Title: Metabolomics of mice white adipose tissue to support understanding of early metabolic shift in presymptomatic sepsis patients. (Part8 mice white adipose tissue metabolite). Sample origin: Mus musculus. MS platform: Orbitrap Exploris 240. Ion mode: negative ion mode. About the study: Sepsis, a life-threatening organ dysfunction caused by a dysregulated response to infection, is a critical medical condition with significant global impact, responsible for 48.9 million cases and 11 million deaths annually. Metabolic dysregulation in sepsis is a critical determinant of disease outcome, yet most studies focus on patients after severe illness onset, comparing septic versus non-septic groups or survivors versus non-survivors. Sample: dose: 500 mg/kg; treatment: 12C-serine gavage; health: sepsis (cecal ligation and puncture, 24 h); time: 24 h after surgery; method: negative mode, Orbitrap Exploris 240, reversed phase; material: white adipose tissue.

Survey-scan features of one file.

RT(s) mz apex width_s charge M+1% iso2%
800 238.858 3.4e4 35 - - -
800 756.741 3.3e4 6 - - -
800 147.939 3.0e4 5 - - -
800 766.695 3.0e4 3 - - -
800 343.893 2.9e4 6 - - -
800 100.905 2.8e4 9 - - -
801 224.909 5.4e4 79 - - -
801 302.874 4.3e4 51 - - -
801 463.890 3.6e4 13 - - -
801 319.890 3.0e4 22 - - -
801 418.846 2.7e4 10 - - -
802 747.691 5.5e4 22 - - -
802 398.887 4.4e4 24 - - -
802 538.801 4.0e4 7 - - -
802 192.890 3.8e4 14 - - -
802 146.884 3.4e4 24 - - -
802 522.776 3.3e4 32 - - -
802 219.951 1.1e5 3 - - -
802 264.889 4.6e4 25 - - -
802 324.846 3.4e4 5 - - -
802 538.826 3.1e4 6 - - -
803 553.876 3.4e4 13 - - -
803 193.997 3.3e4 4 - - -
803 178.904 3.2e4 13 - - -
803 324.908 2.9e4 13 - - -
803 516.823 2.9e4 6 - - -
803 342.825 2.7e4 5 - - -
804 355.850 3.5e4 13 - - -
804 597.790 3.4e4 9 - - -
804 248.922 3.1e4 11 - - -
804 186.934 2.9e4 6 - - -
804 541.823 3.4e4 13 - - -
804 344.864 3.0e4 8 - - -
804 544.819 2.9e4 9 - - -
804 131.944 2.6e4 17 - - -
805 312.172 4.4e4 65 - - -
805 550.800 3.8e4 5 - - -
805 535.807 3.7e4 18 - - -
805 340.203 3.7e4 12 - - -
805 141.936 3.5e4 24 - - -
805 860.677 3.4e4 15 - - -
805 189.889 3.3e4 13 - - -
805 616.768 3.1e4 7 - - -
805 292.883 3.0e4 5 - - -
805 186.888 3.0e4 5 - - -
805 480.774 2.7e4 7 - - -
806 162.934 4.4e4 27 - - -
806 260.902 4.2e4 23 - - -
806 556.720 4.0e4 74 - - -
806 136.906 3.7e4 6 - - -
806 174.951 4.0e4 5 - - -
806 285.853 3.2e4 7 - - -
806 173.876 3.1e4 14 - - -
806 181.907 3.0e4 20 - - -
807 101.981 3.4e4 31 - - -
807 202.929 3.0e4 18 - - -
807 244.884 2.9e4 6 - - -
808 219.951 1.2e5 16 - - -
808 793.691 4.1e4 63 - - -
808 159.947 3.1e4 5 - - -
808 257.920 5.2e4 168 - - -
808 168.836 3.0e4 10 - - -
809 102.934 8.4e4 17 - - -
809 221.842 3.7e4 12 - - -
809 130.984 3.5e4 20 - - -
809 517.779 3.0e4 8 - - -
810 204.974 3.6e4 9 - - -
810 182.902 2.8e4 9 - - -
810 339.858 3.5e4 11 - - -
810 237.959 3.2e4 4 - - -
811 452.923 3.9e4 12 - - -
811 288.937 3.9e4 65 - - -
811 488.779 3.6e4 10 - - -
811 477.778 2.7e4 7 - - -
812 462.878 6.8e4 16 - - -
812 394.817 3.4e4 5 - - -
812 450.842 3.2e4 20 - - -
812 538.826 3.2e4 9 - - -
812 321.889 2.7e4 7 - - -
813 474.781 4.5e4 16 - - -
813 223.951 4.4e4 22 - - -
813 208.977 3.7e4 10 - - -
813 171.947 3.5e4 7 - - -
813 292.883 3.1e4 7 - - -
813 186.888 3.0e4 6 - - -
813 178.949 2.9e4 7 - - -
814 203.074 2.9e4 5 - - -
814 347.841 2.7e4 7 - - -
814 176.949 3.8e4 24 - - -
814 561.865 3.6e4 9 - - -
814 538.801 3.6e4 22 - - -
814 246.908 3.5e4 6 - - -
814 146.884 3.4e4 12 - - -
814 333.865 3.4e4 8 - - -
814 217.872 2.7e4 5 - - -
815 209.919 3.6e4 7 - - -
815 466.834 3.2e4 7 - - -
815 342.825 3.2e4 7 - - -
815 290.890 3.1e4 13 - - -
815 343.893 2.9e4 16 - - -
815 678.796 2.7e4 6 - - -
816 262.858 3.4e4 8 - - -
816 314.848 3.2e4 10 - - -
816 744.785 3.0e4 11 - - -
816 321.872 2.7e4 7 - - -
816 451.808 3.7e4 23 - - -
816 174.951 3.3e4 17 - - -
816 388.890 2.9e4 7 - - -
816 550.799 2.7e4 4 - - -
817 89.941 3.9e4 74 - - -
817 466.796 3.5e4 10 - - -
817 350.858 3.5e4 5 - - -
817 418.847 3.2e4 5 - - -
817 248.922 3.0e4 9 - - -
817 123.911 2.9e4 7 - - -
818 464.164 3.9e4 16 - - -
818 305.870 3.3e4 13 - - -
818 100.953 3.2e4 16 - - -
818 156.895 4.0e4 39 - - -
818 159.887 3.6e4 21 - - -
818 136.872 3.4e4 22 - - -
818 463.890 3.3e4 5 - - -
818 403.849 3.0e4 13 - - -
818 189.940 2.8e4 9 - - -
819 157.863 3.4e4 18 - - -
819 328.890 3.1e4 5 - - -
819 437.814 2.8e4 10 - - -
819 102.934 8.5e4 11 - - -
819 518.831 4.3e4 72 - - -
819 579.813 3.8e4 16 - - -
819 790.696 3.7e4 27 - - -
819 191.946 3.6e4 5 - - -
819 611.717 3.1e4 11 - - -
819 178.904 3.0e4 9 - - -
819 203.074 2.8e4 9 - - -
819 193.997 2.8e4 5 - - -
820 318.798 4.3e4 67 - - -
820 372.901 4.1e4 47 - - -
820 344.864 3.8e4 7 - - -
820 394.817 3.3e4 5 - - -
820 180.919 3.2e4 5 - - -
820 602.766 2.8e4 5 - - -
821 673.742 5.2e4 126 - - -
821 748.724 3.8e4 14 - - -
821 256.868 3.5e4 48 - - -
821 168.836 3.4e4 6 - - -
821 256.921 2.8e4 5 - - -
821 346.864 4.3e4 92 - - -
821 204.974 3.9e4 5 - - -
821 155.897 3.2e4 3 - - -
821 172.830 3.0e4 7 - - -
822 482.811 2.7e4 7 - - -
823 158.893 3.8e4 6 - - -
823 690.749 3.8e4 15 - - -
823 131.944 3.4e4 20 - - -
823 264.889 3.8e4 22 - - -
823 192.890 3.8e4 34 - - -
823 495.792 3.4e4 10 - - -
823 214.880 3.4e4 21 - - -
823 191.936 3.1e4 6 - - -
824 384.874 5.2e4 26 - - -
824 657.717 3.8e4 10 - - -
824 348.839 3.5e4 30 - - -
824 481.793 3.3e4 3 - - -
824 414.851 3.3e4 29 - - -
825 624.755 5.3e4 98 - - -
825 117.000 4.0e4 10 - - -
825 517.780 3.8e4 16 - - -
825 367.877 3.7e4 13 - - -
825 260.902 3.7e4 26 - - -
825 219.951 1.3e5 15 - - -
825 321.872 3.9e4 3 - - -
825 550.799 3.8e4 21 - - -
825 199.894 3.0e4 6 - - -
825 306.859 2.7e4 9 - - -
826 223.902 1.4e5 21 - - -
826 200.859 1.0e5 3 - - -
826 544.819 5.3e4 22 - - -
826 201.867 5.2e4 6 - - -
826 312.837 4.9e4 18 - - -
826 365.884 4.6e4 47 - - -
826 285.853 4.1e4 18 - - -
826 186.934 4.0e4 26 - - -
826 244.884 2.9e4 15 - - -
827 175.962 7.2e4 84 - - -
827 83.931 5.1e4 69 - - -
827 209.919 5.1e4 13 - - -
827 171.947 3.5e4 6 - - -
827 582.881 3.4e4 13 - - -
827 319.890 3.3e4 8 - - -
827 594.838 3.2e4 12 - - -
827 330.899 3.2e4 7 - - -
827 452.923 3.2e4 17 - - -
827 257.906 2.7e4 5 - - -
827 187.097 3.5e4 6 - - -
827 324.846 3.0e4 12 - - -
828 218.952 3.9e4 49 - - -
828 147.935 3.8e4 23 - - -
828 591.764 3.1e4 8 - - -
828 208.977 3.0e4 7 - - -
828 363.883 2.7e4 4 - - -
829 778.711 4.2e4 31 - - -
829 306.908 3.3e4 22 - - -
829 248.922 2.7e4 5 - - -
830 102.934 8.2e4 6 - - -
830 147.939 4.0e4 26 - - -
830 324.908 3.2e4 17 - - -
830 394.818 3.2e4 9 - - -
830 606.787 2.9e4 8 - - -
831 224.909 3.7e4 19 - - -
831 147.942 3.2e4 22 - - -
831 123.911 3.6e4 10 - - -
831 193.997 3.2e4 11 - - -
832 616.768 3.8e4 8 - - -
832 117.000 3.8e4 12 - - -
832 669.749 3.8e4 51 - - -
832 306.860 3.2e4 7 - - -
832 402.851 3.0e4 10 - - -
832 174.951 3.0e4 10 - - -
832 256.921 2.8e4 7 - - -
832 444.879 2.6e4 7 - - -
833 651.734 3.6e4 5 - - -
833 321.889 3.4e4 9 - - -
833 679.705 3.4e4 10 - - -
833 418.846 3.1e4 26 - - -
833 532.810 3.0e4 5 - - -
833 202.929 2.9e4 7 - - -
833 290.890 2.8e4 7 - - -
833 318.872 2.7e4 5 - - -
833 167.924 2.7e4 66 - - -
833 305.870 4.3e4 22 - - -
833 355.849 3.4e4 3 - - -
833 347.841 3.3e4 7 - - -
833 678.796 3.3e4 13 - - -
833 320.834 3.0e4 9 - - -
833 178.904 2.7e4 6 - - -
833 337.876 2.7e4 17 - - -
834 181.907 3.5e4 11 - - -
834 193.839 3.3e4 20 - - -
834 333.865 3.2e4 5 - - -
834 138.899 3.2e4 18 - - -
835 219.951 1.2e5 14 - - -
835 203.074 3.5e4 11 - - -
835 262.858 3.0e4 13 - - -
835 270.971 5.8e4 57 - - -
835 690.749 4.4e4 3 - - -
835 860.678 4.2e4 22 - - -
835 450.843 3.9e4 4 - - -
835 134.988 3.5e4 7 - - -
835 330.899 3.1e4 7 - - -
835 126.905 2.8e4 5 - - -
835 525.772 2.7e4 7 - - -
836 174.926 5.8e4 15 - - -
836 790.696 3.9e4 7 - - -
836 350.858 3.2e4 11 - - -
836 284.878 3.2e4 7 - - -
836 535.807 2.9e4 6 - - -
836 158.893 2.7e4 7 - - -
837 83.931 4.4e4 19 - - -
837 128.871 3.0e4 5 - - -
837 209.928 2.7e4 9 - - -
837 365.884 3.8e4 18 - - -
837 451.808 3.2e4 4 - - -
837 498.850 2.9e4 16 - - -
837 267.934 2.8e4 8 - - -
838 398.887 3.5e4 19 - - -
838 403.850 3.1e4 21 - - -
839 496.790 4.1e4 48 - - -
839 228.897 3.8e4 18 - - -
839 89.005 3.3e4 6 - - -
839 238.858 3.3e4 37 - - -
839 483.792 3.3e4 7 - - -
839 191.946 3.1e4 15 - - -
839 96.960 3.1e4 5 - - -
839 308.864 4.9e4 54 - - -
839 482.811 3.7e4 11 - - -
839 157.863 3.4e4 11 - - -
839 146.884 3.1e4 27 - - -
840 231.871 4.4e4 66 - - -
840 276.896 4.3e4 34 - - -
840 164.895 3.8e4 7 - - -
840 136.872 3.5e4 25 - - -
840 130.984 3.1e4 11 - - -
840 123.911 3.0e4 6 - - -
840 678.797 2.7e4 7 - - -
841 102.934 8.5e4 7 - - -
841 463.890 3.8e4 38 - - -
841 206.855 3.8e4 19 - - -
841 214.880 3.8e4 6 - - -
841 248.922 3.8e4 51 - - -
841 251.915 3.7e4 12 - - -
841 450.844 3.3e4 4 - - -
841 147.935 3.3e4 11 - - -
841 147.939 3.4e4 9 - - -
841 355.850 3.0e4 11 - - -
842 468.816 4.2e4 20 - - -
842 100.953 3.3e4 14 - - -
842 187.098 3.1e4 6 - - -
842 138.899 2.8e4 9 - - -
843 474.781 4.6e4 66 - - -
843 218.952 3.8e4 11 - - -
843 306.860 3.0e4 7 - - -
843 527.808 2.8e4 20 - - -
843 102.934 6.1e4 3 - - -
843 266.896 3.5e4 5 - - -
843 178.961 3.3e4 6 - - -
843 602.765 2.8e4 4 - - -
843 195.855 2.8e4 5 - - -
843 261.881 2.8e4 3 - - -
843 553.876 2.6e4 9 - - -
844 162.933 5.0e4 27 - - -
844 464.164 3.9e4 4 - - -
844 159.878 3.2e4 7 - - -
844 561.865 3.2e4 9 - - -
844 517.779 3.1e4 6 - - -
844 493.819 2.7e4 4 - - -
844 324.846 2.7e4 16 - - -
845 191.932 5.7e4 30 - - -
845 766.695 3.6e4 10 - - -
845 522.777 3.4e4 15 - - -
845 147.942 3.3e4 10 - - -
845 455.787 3.2e4 12 - - -
845 466.796 3.7e4 22 - - -
845 158.893 3.2e4 12 - - -
845 481.792 2.8e4 5 - - -
846 173.876 3.9e4 15 - - -
847 219.951 9.3e4 4 - - -
847 312.837 5.7e4 9 - - -
847 171.947 4.1e4 18 - - -
847 384.874 3.7e4 12 - - -
847 606.735 3.1e4 3 - - -
847 259.872 3.0e4 8 - - -
847 515.823 4.9e4 62 - - -
847 203.074 4.0e4 16 - - -
847 136.906 4.0e4 54 - - -
847 228.897 3.8e4 3 - - -
847 507.834 3.5e4 4 - - -
847 417.850 3.5e4 20 - - -
847 657.717 3.4e4 8 - - -
847 679.705 3.4e4 5 - - -
847 147.939 3.1e4 12 - - -
847 260.902 3.1e4 5 - - -
847 398.887 2.9e4 14 - - -
847 214.926 2.8e4 6 - - -
848 212.921 5.6e4 45 - - -
848 155.897 4.5e4 17 - - -
848 271.874 4.4e4 33 - - -
848 363.882 3.6e4 7 - - -
848 178.904 3.5e4 18 - - -
848 220.945 2.8e4 4 - - -
849 182.902 4.1e4 44 - - -
849 102.957 3.0e4 9 - - -
849 223.901 1.4e5 39 - - -
849 227.887 2.7e4 5 - - -
849 208.977 2.7e4 9 - - -
850 624.707 3.5e4 26 - - -
850 178.949 3.4e4 7 - - -
850 667.705 3.3e4 9 - - -
850 608.735 2.7e4 3 - - -
850 318.798 3.8e4 11 - - -
850 154.974 3.7e4 14 - - -
850 276.896 3.5e4 8 - - -
850 325.907 3.3e4 45 - - -
850 539.825 3.3e4 16 - - -
851 250.884 4.1e4 48 - - -
851 284.878 3.3e4 6 - - -
851 348.839 3.2e4 6 - - -
851 123.911 3.2e4 9 - - -
851 264.889 3.1e4 7 - - -
851 131.944 3.0e4 9 - - -
852 206.855 4.2e4 7 - - -
852 816.711 3.0e4 5 - - -
852 319.890 3.0e4 6 - - -
852 468.816 4.2e4 22 - - -
852 507.876 4.0e4 33 - - -
852 251.938 3.9e4 47 - - -
852 192.890 3.6e4 9 - - -
852 330.899 3.5e4 37 - - -
852 202.929 3.5e4 11 - - -
852 186.934 3.4e4 9 - - -
852 328.891 3.4e4 11 - - -
852 262.858 2.7e4 9 - - -
853 219.951 1.1e5 11 - - -
853 591.762 3.8e4 7 - - -
853 324.908 3.2e4 5 - - -
854 748.723 4.2e4 25 - - -
854 141.936 3.1e4 8 - - -
854 550.799 3.0e4 5 - - -
854 342.824 2.8e4 5 - - -
854 472.812 2.7e4 5 - - -
854 535.807 3.3e4 15 - - -
854 344.865 3.2e4 8 - - -
854 744.784 2.7e4 5 - - -
855 462.879 6.5e4 12 - - -
855 146.884 4.0e4 24 - - -
855 256.868 3.8e4 6 - - -
855 266.896 3.7e4 14 - - -
855 669.749 3.7e4 11 - - -
856 201.866 4.3e4 16 - - -
856 251.915 4.2e4 8 - - -
